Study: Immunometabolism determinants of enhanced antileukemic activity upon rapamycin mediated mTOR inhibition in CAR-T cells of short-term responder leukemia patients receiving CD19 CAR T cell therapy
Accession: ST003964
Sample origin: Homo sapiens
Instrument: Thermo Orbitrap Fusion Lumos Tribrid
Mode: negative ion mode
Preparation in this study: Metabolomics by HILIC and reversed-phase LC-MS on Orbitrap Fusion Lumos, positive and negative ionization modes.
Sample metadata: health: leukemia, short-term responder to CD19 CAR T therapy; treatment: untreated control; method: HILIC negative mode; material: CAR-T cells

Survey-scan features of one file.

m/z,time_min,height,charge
261.053,10.86,1.4e5,-
294.100,10.86,1.2e5,-
76.048,10.86,1.1e5,-
709.172,10.86,9.1e4,-
257.019,10.86,8.1e4,-
363.087,10.86,7.5e4,-
118.026,10.86,7.1e4,-
731.154,10.86,6.5e4,-
316.082,10.86,5.5e4,-
231.011,10.86,4.8e4,-
327.135,10.86,4.6e4,-
512.125,10.86,4.4e4,-
233.074,10.87,4.2e5,-
368.091,10.87,3.6e5,-
346.109,10.87,2.7e5,-
119.032,10.87,2.2e5,-
324.128,10.87,2.2e5,-
739.198,10.87,1.5e5,-
87.064,10.87,1.3e5,-
250.996,10.87,1.2e5,-
542.152,10.87,8.8e4,-
229.048,10.87,8.2e4,-
258.030,10.87,7.6e4,-
209.029,10.87,7.4e4,-
189.027,10.87,7.1e4,-
149.064,10.87,7.0e4,-
717.216,10.87,5.1e4,-
217.027,10.87,5.0e4,-
175.057,10.87,4.8e4,-
150.816,10.87,4.6e4,-
565.137,10.88,5.4e5,-
236.049,10.88,3.5e5,-
172.049,10.88,2.9e5,-
291.079,10.88,1.4e5,-
287.046,10.88,1.4e5,-
385.069,10.88,1.1e5,-
99.009,10.88,1.0e5,-
761.180,10.88,8.3e4,-
133.060,10.88,8.2e4,-
564.134,10.88,7.0e4,-
313.061,10.88,5.8e4,-
271.030,10.88,5.5e4,-
402.033,10.88,5.0e4,-
419.667,10.88,5.0e4,-
451.098,10.88,2.2e5,-
87.009,10.88,1.8e5,-
533.101,10.88,1.2e5,-
254.052,10.88,8.1e4,-
201.997,10.88,8.0e4,-
647.141,10.88,5.4e4,-
241.040,10.88,4.5e4,-
387.026,10.89,1.4e5,-
98.972,10.89,1.4e5,-
194.906,10.89,1.3e5,-
172.958,10.90,3.1e5,-
381.125,10.90,2.6e5,-
295.050,10.90,1.8e5,-
515.137,10.90,1.8e5,-
232.925,10.90,1.7e5,-
208.935,10.90,1.0e5,-
264.066,10.90,9.1e4,-
196.994,10.90,8.0e4,-
401.098,10.91,5.9e5,1
411.057,10.91,5.8e5,-
483.101,10.91,2.2e5,-
671.232,10.91,9.1e4,-
243.009,10.92,6.5e4,-
215.093,10.92,5.6e4,-
289.992,10.92,5.0e4,-
99.009,10.93,1.2e5,-
99.045,10.93,7.0e4,-
320.030,10.94,5.4e5,1
165.019,10.94,7.1e4,-
385.128,10.94,6.0e4,-
120.038,10.95,2.7e5,-
241.061,10.95,1.4e5,-
136.007,10.95,1.3e5,-
233.219,10.95,1.3e5,-
240.083,10.95,1.1e5,-
335.068,10.95,8.9e4,-
111.009,10.95,8.3e4,-
106.981,10.95,5.7e4,-
150.064,10.95,5.7e4,-
133.014,10.95,5.4e4,-
171.066,10.96,3.4e5,-
131.035,10.96,2.4e5,-
735.272,10.96,2.3e5,1
85.004,10.96,2.3e5,-
235.023,10.96,1.2e5,-
93.972,10.96,8.0e4,-
207.081,10.96,7.2e4,-
203.056,10.96,6.8e4,-
321.100,10.96,6.1e4,-
122.976,10.97,4.8e5,-
466.072,10.97,2.6e5,1
406.051,10.97,2.2e5,1
121.030,10.97,1.8e5,-
513.146,10.97,1.2e5,-
236.589,10.97,1.1e5,-
127.076,10.97,8.5e4,-
421.088,10.97,7.6e4,-
337.017,10.97,7.1e4,-
105.019,10.97,5.6e4,-
81.953,10.97,5.3e4,-
83.050,10.97,4.8e4,-
375.126,10.98,5.0e5,1
449.175,10.98,3.2e5,1
757.253,10.98,2.0e5,1
267.065,10.98,1.7e5,-
79.955,10.98,1.6e5,-
286.000,10.98,1.5e5,-
241.092,10.98,1.4e5,-
103.004,10.98,8.4e4,-
233.215,10.98,8.4e4,-
243.010,10.98,7.9e4,-
281.044,10.98,6.9e4,-
114.921,10.98,4.8e4,-
152.002,10.98,4.5e4,-
158.939,10.99,1.7e5,-
333.079,10.99,1.7e5,-
579.176,11.00,3.2e5,1
235.077,11.00,1.5e5,-
111.020,11.00,1.3e5,-
335.076,11.00,1.0e5,-
245.984,11.00,9.7e4,-
287.052,11.01,2.8e5,-
453.104,11.01,2.5e5,-
115.040,11.01,2.0e5,-
489.034,11.01,1.8e5,-
661.179,11.01,1.7e5,-
141.012,11.01,1.4e5,-
471.157,11.01,1.0e5,-
305.079,11.01,8.2e4,-
403.139,11.01,8.1e4,-
165.982,11.01,6.8e4,-
743.182,11.01,6.0e4,-
165.075,11.01,5.3e4,-
515.137,11.01,4.9e4,-
114.936,11.01,4.8e4,-
373.066,11.01,4.7e4,-
483.101,11.02,3.6e5,1
295.050,11.02,2.5e5,-
333.074,11.02,1.5e5,-
297.047,11.02,1.1e5,-
259.073,11.02,5.8e4,-
273.979,11.02,5.2e4,-
183.992,11.02,5.1e4,-
510.168,11.02,4.4e4,-
72.993,11.03,2.3e5,-
565.104,11.03,1.6e5,1
222.055,11.03,6.5e4,-
114.921,11.03,4.9e4,-
293.079,11.03,4.8e4,-
179.038,11.04,3.9e5,1
87.009,11.04,3.0e5,1
141.025,11.04,1.8e5,-
124.007,11.04,9.3e4,-
141.027,11.04,8.1e4,-
647.108,11.04,5.2e4,-
96.976,11.05,3.6e5,-
141.023,11.05,1.9e5,-
332.090,11.05,1.1e5,-
221.031,11.05,9.8e4,-
255.056,11.05,9.6e4,-
337.059,11.05,5.4e4,-
194.989,11.06,7.7e4,-
183.006,11.06,5.2e4,-
195.045,11.07,5.2e5,1
98.972,11.08,3.0e5,-
291.008,11.08,1.4e5,-
209.004,11.08,6.9e4,-
469.029,11.09,1.7e5,-
551.033,11.09,6.6e4,1
387.026,11.10,4.7e5,-
116.929,11.10,2.8e5,-
123.902,11.10,1.8e5,-
116.973,11.11,2.4e5,-
119.947,11.11,1.0e5,-
118.970,11.11,7.6e4,-
157.971,11.11,7.0e4,-
306.027,11.12,7.2e4,-
288.064,11.12,4.4e4,-
98.972,11.13,3.5e5,-
122.976,11.14,3.1e5,-
87.009,11.14,2.3e5,-
206.060,11.14,2.3e5,1
125.900,11.14,7.8e4,-
94.981,11.15,2.3e5,-
143.991,11.15,1.7e5,-
373.011,11.15,1.1e5,-
112.990,11.15,4.7e4,-
455.014,11.15,4.5e4,-
197.963,11.16,5.7e4,-
388.030,11.16,5.2e4,-
96.976,11.17,3.9e5,-
141.011,11.17,1.3e5,-
72.993,11.18,1.6e5,-
141.012,11.20,1.5e5,-
522.953,11.20,5.3e4,-
440.949,11.21,1.0e5,-
200.986,11.21,9.9e4,-
500.916,11.21,5.0e4,-
358.946,11.23,1.8e5,-
98.972,11.24,4.3e5,-
141.020,11.25,1.4e5,-
418.968,11.25,6.4e4,-
122.976,11.26,3.2e5,-
119.035,11.27,5.4e5,-
116.929,11.27,3.3e5,-
220.076,11.27,2.1e5,-
220.119,11.28,5.5e4,-
102.010,11.31,1.5e5,-
170.044,11.31,7.7e4,-
139.897,11.31,6.3e4,-
130.051,11.31,1.1e5,-
141.023,11.32,1.1e5,-
88.040,11.33,5.6e5,1
130.062,11.33,2.5e5,-
294.068,11.33,1.4e5,-
283.114,11.33,1.1e5,-
376.072,11.33,9.7e4,-
251.071,11.33,7.9e4,-
94.981,11.34,2.3e5,-
72.993,11.34,2.0e5,-
215.040,11.34,4.5e4,-
236.953,11.36,1.3e5,-
300.122,11.36,9.6e4,-
226.085,11.36,8.1e4,-
188.021,11.36,6.1e4,-
293.029,11.36,5.0e4,-
116.929,11.37,3.5e5,-
212.054,11.37,5.2e4,-
98.972,11.38,4.6e5,-
141.012,11.41,1.1e5,-
167.050,11.42,2.4e5,-
79.957,11.43,1.0e5,-
278.043,11.44,2.4e5,-
94.981,11.44,2.4e5,-
367.030,11.44,1.8e5,1
357.072,11.44,1.1e5,-
409.120,11.44,6.1e4,-
439.075,11.44,5.2e4,-
194.064,11.44,5.0e4,-
251.024,11.46,1.3e5,-
141.012,11.48,8.0e4,-
92.928,11.48,6.1e4,-
144.030,11.49,5.2e4,-
141.023,11.50,9.5e4,-
85.004,11.52,5.2e5,-
116.929,11.52,3.7e5,-
93.009,11.52,1.6e5,-
276.943,11.52,1.4e5,-
336.910,11.52,1.3e5,1
396.931,11.52,1.1e5,-
418.913,11.52,1.0e5,-
358.892,11.52,5.9e4,-
181.029,11.53,6.6e4,-
121.030,11.54,1.9e5,-
141.023,11.54,1.0e5,-
278.998,11.54,7.8e4,-
194.940,11.55,4.6e4,-
165.019,11.56,2.5e5,1
141.020,11.56,1.0e5,-
341.109,11.56,5.3e4,-
200.054,11.57,5.9e4,-
88.040,11.58,9.9e4,-
170.044,11.58,8.9e4,-
141.010,11.58,8.0e4,-
154.947,11.59,4.4e5,-
231.028,11.60,1.2e5,-
327.046,11.60,9.6e4,-
116.929,11.61,3.8e5,-
213.017,11.61,2.3e5,-
449.065,11.61,7.3e4,-
259.019,11.61,5.3e4,-
178.984,11.61,4.7e4,-
173.034,11.62,1.9e5,2
118.051,11.63,1.8e5,-
141.012,11.63,7.1e4,-
282.958,11.64,4.8e4,-
320.034,11.65,4.8e4,-
238.031,11.65,4.8e4,-
74.025,11.66,3.4e5,-
156.028,11.67,3.5e5,1
250.982,11.68,5.0e5,-
288.909,11.68,3.5e5,-
252.978,11.68,1.8e5,-
92.928,11.68,1.7e5,-
328.959,11.68,1.6e5,-
209.934,11.68,1.6e5,-
173.004,11.68,1.3e5,-
212.927,11.68,1.3e5,-
364.889,11.68,1.0e5,-
268.901,11.68,1.0e5,-
287.912,11.68,9.3e4,-
211.931,11.68,7.0e4,-
346.879,11.68,6.8e4,-
330.956,11.68,6.8e4,-
130.957,11.68,6.3e4,-
132.953,11.68,5.5e4,-
289.908,11.68,5.3e4,-
175.001,11.68,4.8e4,-
270.898,11.68,4.8e4,-
131.983,11.68,4.8e4,-
290.905,11.68,4.8e4,-
253.086,11.69,2.0e5,1
248.999,11.69,6.3e4,-
150.023,11.70,4.5e5,-
145.014,11.70,1.1e5,-
154.966,11.70,7.1e4,-
312.899,11.70,5.8e4,-
166.996,11.70,4.4e4,-
323.035,11.71,2.1e5,1
301.053,11.71,1.4e5,-
290.088,11.71,4.7e4,-
151.021,11.71,4.7e4,-
210.969,11.73,4.7e4,-
98.972,11.74,5.0e5,-
96.976,11.74,4.7e5,-
141.023,11.74,7.7e4,-
257.961,11.75,7.4e4,-
254.907,11.75,6.4e4,-
294.888,11.76,6.0e4,-
314.928,11.77,3.5e5,-
336.964,11.77,1.3e5,-
254.961,11.77,4.0e5,-
310.902,11.77,3.3e5,-
334.939,11.77,1.6e5,1
370.869,11.77,1.4e5,1
374.895,11.77,1.3e5,-
293.891,11.77,8.4e4,-
338.964,11.77,7.9e4,-
315.928,11.77,7.6e4,-
414.887,11.77,7.1e4,1
434.862,11.77,5.5e4,-
316.926,11.77,5.4e4,-
260.975,11.77,5.3e4,-
381.009,11.77,5.0e4,-
256.961,11.78,5.0e5,-
292.892,11.78,4.3e5,-
258.957,11.78,9.6e4,-
316.980,11.78,6.5e4,-
311.902,11.78,6.4e4,-
321.049,11.78,5.8e4,-
396.877,11.78,4.7e4,-
280.997,11.78,4.4e4,-
94.981,11.79,2.7e5,-
313.931,11.79,9.3e4,-
198.990,11.79,9.0e4,-
197.994,11.79,6.7e4,-
112.990,11.80,4.4e4,-
163.025,11.81,8.6e4,-
398.120,11.82,5.6e5,1
480.123,11.82,1.3e5,1
131.071,11.82,6.1e4,-
128.035,11.83,3.7e5,-
292.072,11.83,2.2e5,-
294.069,11.83,7.3e4,-
655.223,11.83,6.8e4,-
205.018,11.83,5.1e4,-
121.044,11.84,4.9e5,-
218.067,11.84,2.4e5,1
573.220,11.84,1.4e5,1
302.101,11.84,1.3e5,-
354.073,11.84,1.1e5,-
146.059,11.84,9.7e4,-
361.074,11.84,8.4e4,-
135.030,11.84,6.9e4,-
168.043,11.84,5.2e4,-
214.049,11.84,5.1e4,-
141.011,11.84,5.1e4,-
484.168,11.85,9.1e4,1
101.072,11.85,6.0e4,-
164.039,11.85,5.5e4,-
343.064,11.85,4.4e4,-
114.028,11.85,6.1e4,-
162.015,11.87,1.7e5,-
161.009,11.87,1.6e5,-
203.021,11.87,1.4e5,-
230.040,11.87,1.1e5,-
391.071,11.87,6.3e4,-
167.044,11.87,5.1e4,-
397.004,11.88,1.1e5,1
265.021,11.88,9.3e4,-
395.116,11.88,7.4e4,-
378.994,11.88,5.9e4,-
309.068,11.89,2.0e5,-
74.036,11.89,7.0e4,-
303.051,11.89,6.5e4,-
278.000,11.90,3.4e5,-
272.086,11.90,2.9e5,1
141.023,11.91,6.6e4,-
325.125,11.92,3.6e5,1
72.993,11.92,2.6e5,-
145.070,11.92,6.9e4,-
131.035,11.93,2.6e5,-
242.052,11.93,2.5e5,-
269.088,11.93,5.9e4,-
284.099,11.94,5.8e5,1
161.046,11.94,5.1e5,1
